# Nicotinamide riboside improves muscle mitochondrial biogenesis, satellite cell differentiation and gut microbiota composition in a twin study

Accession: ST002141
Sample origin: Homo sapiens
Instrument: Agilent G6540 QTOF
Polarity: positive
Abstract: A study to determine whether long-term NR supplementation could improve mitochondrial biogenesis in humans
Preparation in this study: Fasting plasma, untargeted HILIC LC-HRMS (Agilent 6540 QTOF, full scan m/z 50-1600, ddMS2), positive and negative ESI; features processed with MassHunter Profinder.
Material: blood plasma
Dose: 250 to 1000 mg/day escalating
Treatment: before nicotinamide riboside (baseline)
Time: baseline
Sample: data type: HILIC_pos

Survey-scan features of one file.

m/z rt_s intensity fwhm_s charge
484.406 193 4.1e2 16 -
199.180 193 3.8e2 10 -
174.953 193 5.5e2 5 -
585.480 193 5.0e2 10 -
235.000 193 4.8e2 15 -
141.065 193 4.4e2 6 -
199.125 194 6.7e2 7 -
391.342 194 6.1e2 41 -
190.142 194 4.3e2 4 -
251.152 194 3.9e2 6 -
300.206 195 7.4e2 9 -
532.439 195 7.3e2 33 1
174.123 195 4.5e2 15 -
210.161 195 4.4e2 4 -
365.346 195 4.3e2 10 -
498.401 195 3.7e2 20 -
536.610 195 3.6e2 7 -
237.231 195 6.0e2 21 -
62.929 195 5.6e2 16 -
422.345 195 5.3e2 24 -
266.105 195 4.7e2 6 -
283.174 195 3.8e2 10 -
300.288 196 6.5e2 11 -
708.502 196 5.9e2 16 -
388.253 196 3.7e2 7 -
358.093 197 7.4e2 19 -
319.286 197 6.0e2 8 -
242.220 197 5.0e2 10 -
181.169 197 3.8e2 6 -
606.395 197 3.7e2 4 -
272.234 197 6.0e2 9 -
710.206 198 6.3e2 6 -
213.139 198 4.7e2 7 -
262.251 198 5.6e2 7 -
732.545 198 4.4e2 9 -
222.113 198 3.7e2 19 -
302.304 199 6.5e2 18 -
364.307 199 5.7e2 8 -
316.320 200 8.0e2 9 -
553.368 200 6.1e2 6 -
